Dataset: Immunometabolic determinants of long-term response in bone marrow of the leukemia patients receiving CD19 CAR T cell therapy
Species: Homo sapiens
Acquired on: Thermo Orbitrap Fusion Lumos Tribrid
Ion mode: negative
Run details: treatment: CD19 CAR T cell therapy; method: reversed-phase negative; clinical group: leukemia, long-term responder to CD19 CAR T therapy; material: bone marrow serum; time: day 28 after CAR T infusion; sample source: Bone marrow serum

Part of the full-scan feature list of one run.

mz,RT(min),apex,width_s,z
486.7660,0.04,1.4e6,3,-
123.9465,0.04,1.2e6,8,-
344.8666,0.05,2.0e6,10,1
416.7970,0.05,1.9e6,4,1
326.8302,0.06,1.4e6,6,1
453.7868,0.09,1.4e6,9,-
307.8561,0.12,3.5e6,17,-
207.9312,0.27,2.7e6,46,-
117.9286,0.37,1.3e6,47,1
239.9030,0.37,1.3e6,45,-
235.9261,0.38,9.6e6,47,-
225.8974,0.38,1.4e6,42,1
116.9285,0.41,1.1e7,47,-
145.9309,0.41,2.4e6,46,-
352.8537,0.41,2.1e6,39,-
198.9364,0.78,6.8e6,51,-
275.9059,0.83,1.2e6,5,1
288.9365,0.85,4.0e6,4,1
272.9589,0.85,2.3e6,4,1
304.9140,0.85,2.2e6,4,1
365.8842,0.85,1.3e6,6,-
174.9561,0.86,1.2e7,6,1
158.9786,0.86,6.7e6,6,1
242.9435,0.88,2.4e6,3,-
115.9208,0.88,1.5e6,34,-
378.9182,0.89,3.2e6,4,-
226.9660,0.89,3.0e6,4,1
294.9535,0.89,2.3e6,5,1
310.9312,0.89,1.8e6,3,-
334.9113,0.89,1.5e6,3,-
371.9009,0.89,1.2e6,4,-
362.9408,0.90,5.0e6,5,1
514.8932,0.90,3.2e6,4,1
582.8809,0.90,3.1e6,4,1
650.8688,0.90,2.7e6,4,-
446.9061,0.90,2.7e6,4,-
718.8560,0.90,2.6e6,4,-
566.9033,0.90,2.2e6,5,1
634.8914,0.90,2.0e6,5,1
498.9159,0.90,1.9e6,4,1
430.9287,0.90,1.8e6,5,1
786.8431,0.91,2.1e6,4,-
702.8786,0.91,1.6e6,5,1
854.8303,0.91,1.5e6,4,-
721.8644,0.91,1.3e6,4,-
770.8660,0.91,1.3e6,4,-
755.8578,0.92,1.6e6,4,1
823.8453,0.92,1.3e6,4,1
857.8387,0.92,1.2e6,4,-
789.8516,0.93,1.5e6,4,-
314.9327,0.97,1.5e6,3,-
1268.7724,0.97,1.4e6,5,1
656.8858,0.98,6.9e7,6,1
724.8731,0.98,6.3e7,6,1
792.8605,0.98,5.1e7,6,1
860.8476,0.98,3.6e7,6,1
928.8353,0.98,2.1e7,5,1
758.8669,0.98,2.1e7,5,1
826.8544,0.98,1.8e7,5,1
690.8796,0.98,1.7e7,5,1
996.8229,0.98,1.2e7,5,1
894.8416,0.98,1.2e7,5,1
1064.8103,0.98,8.3e6,5,1
962.8290,0.98,8.1e6,5,1
902.8289,0.98,6.6e6,5,1
759.3686,0.98,5.5e6,5,2
725.3750,0.98,5.5e6,5,2
1030.8164,0.98,5.4e6,5,1
622.8922,0.98,5.1e6,5,1
1132.7976,0.98,5.1e6,5,1
861.3495,0.98,4.6e6,5,2
691.3812,0.98,4.2e6,5,2
1098.8035,0.98,4.0e6,5,1
1038.8039,0.98,3.3e6,5,1
929.3372,0.98,3.2e6,5,2
1072.7969,0.98,3.1e6,5,1
963.3309,0.98,2.9e6,5,-
1166.7906,0.98,2.8e6,4,1
1200.7847,0.98,2.7e6,5,-
657.3877,0.98,2.6e6,5,-
767.3556,0.98,2.3e6,5,2
1140.7849,0.98,2.0e6,4,-
910.8157,0.98,1.9e6,4,-
178.2973,0.98,1.5e6,4,-
1005.3114,0.98,1.3e6,5,2
1042.1483,0.98,1.2e6,4,-
588.8981,0.99,9.4e7,6,1
520.9102,0.99,9.1e7,6,1
452.9231,0.99,8.6e7,6,1
316.9480,0.99,6.7e7,7,1
384.9352,0.99,6.6e7,7,1
604.8723,0.99,1.4e7,5,1
536.8843,0.99,1.3e7,5,1
672.8599,0.99,1.2e7,6,1
740.8472,0.99,1.2e7,6,1
808.8344,0.99,1.0e7,6,1
766.8541,0.99,9.7e6,5,1
800.8477,0.99,9.4e6,5,1
834.8417,0.99,8.8e6,5,1
732.8603,0.99,7.9e6,6,1
868.8348,0.99,7.9e6,5,1
876.8217,0.99,7.6e6,6,1
698.8670,0.99,6.8e6,5,1
793.3624,0.99,5.8e6,5,2
936.8226,0.99,5.7e6,5,1
944.8090,0.99,5.0e6,5,1
827.3562,0.99,4.9e6,5,2
970.8162,0.99,4.5e6,5,1
895.3435,0.99,4.4e6,5,1
1004.8097,0.99,4.0e6,5,1
664.8730,0.99,3.8e6,5,1
1012.7968,0.99,3.1e6,5,1
869.3365,0.99,2.8e6,5,2
835.3432,0.99,2.8e6,5,2
801.3494,0.99,2.6e6,5,2
997.3245,0.99,2.5e6,5,2
1106.7910,0.99,2.4e6,5,1
733.3619,0.99,2.4e6,4,2
842.8284,0.99,2.3e6,5,-
1080.7839,0.99,2.3e6,5,1
903.3303,0.99,2.2e6,5,2
774.8408,0.99,2.0e6,5,1
1031.3185,0.99,1.9e6,5,-
630.8809,0.99,1.8e6,5,-
1174.7785,0.99,1.8e6,4,1
937.3242,0.99,1.7e6,5,2
1099.3054,0.99,1.6e6,4,-
971.3175,0.99,1.6e6,5,2
1065.3115,0.99,1.5e6,5,2
699.3683,0.99,1.5e6,5,2
978.8031,0.99,1.5e6,4,-
1234.7775,0.99,1.5e6,5,-
1148.7712,0.99,1.4e6,5,-
1039.3053,0.99,1.4e6,4,2
665.3750,0.99,1.3e6,4,2
248.9604,1.00,6.0e7,7,1
180.9731,1.00,1.1e7,7,-
468.8969,1.00,8.9e6,6,1
400.9095,1.00,4.3e6,6,1
332.9220,1.00,2.3e6,6,-
706.8537,1.00,1.3e6,5,1
112.9856,1.01,6.8e7,7,1
714.8443,1.01,1.4e7,2,-
782.8314,1.01,1.1e7,2,-
787.8460,1.01,4.6e6,2,-
855.8334,1.01,4.6e6,2,-
716.8421,1.01,4.5e6,2,-
795.8339,1.01,3.6e6,2,-
761.8406,1.01,3.6e6,2,-
651.8715,1.01,3.3e6,2,-
756.8237,1.01,2.7e6,2,-
897.8150,1.01,2.5e6,2,-
748.8378,1.01,2.4e6,3,-
824.8103,1.01,2.2e6,3,-
754.8521,1.01,2.1e6,3,-
986.7931,1.01,2.1e6,2,-
884.8120,1.01,1.9e6,2,1
892.7977,1.01,1.8e6,3,-
1054.7808,1.01,1.3e6,2,-
510.8813,1.02,2.9e7,2,-
442.8943,1.02,2.6e7,2,-
578.8690,1.02,2.6e7,2,-
374.9064,1.02,2.3e7,2,-
646.8570,1.02,1.7e7,2,-
102.9568,1.02,1.2e7,2,-
580.8666,1.02,9.4e6,2,-
648.8546,1.02,5.7e6,2,-
104.9538,1.02,5.1e6,2,-
662.8335,1.02,4.7e6,2,-
170.9443,1.02,2.0e6,3,-
278.8295,1.03,4.0e6,2,-
220.8711,1.03,2.4e6,2,-
218.8740,1.03,2.2e6,2,-
154.0622,1.03,1.4e6,2,-
203.0205,1.03,5.4e6,2,-
504.6298,1.03,5.0e6,2,-
612.7267,1.03,2.3e6,2,-
205.0175,1.03,1.8e6,2,-
670.6856,1.03,1.4e6,2,-
145.0620,1.04,2.0e7,2,1
268.8010,1.04,1.9e7,3,-
270.7980,1.04,1.2e7,2,-
266.8040,1.04,1.2e7,3,-
326.7599,1.04,5.2e6,3,-
210.8425,1.04,4.2e6,3,-
152.8838,1.04,4.1e6,3,-
272.7951,1.04,4.0e6,3,-
150.8868,1.04,3.7e6,5,-
124.0075,1.04,3.5e6,2,-
208.8454,1.04,3.3e6,3,-
260.9792,1.04,3.0e6,2,-
320.9351,1.04,2.3e6,2,-
212.8397,1.04,2.2e6,3,-
170.8472,1.04,1.8e6,2,-
168.8502,1.04,1.8e6,2,-
127.0514,1.04,1.5e6,2,-
135.8948,1.04,1.5e6,2,-
284.7751,1.04,1.5e6,3,-
154.8810,1.04,1.4e6,4,-
181.9662,1.04,1.4e6,2,-
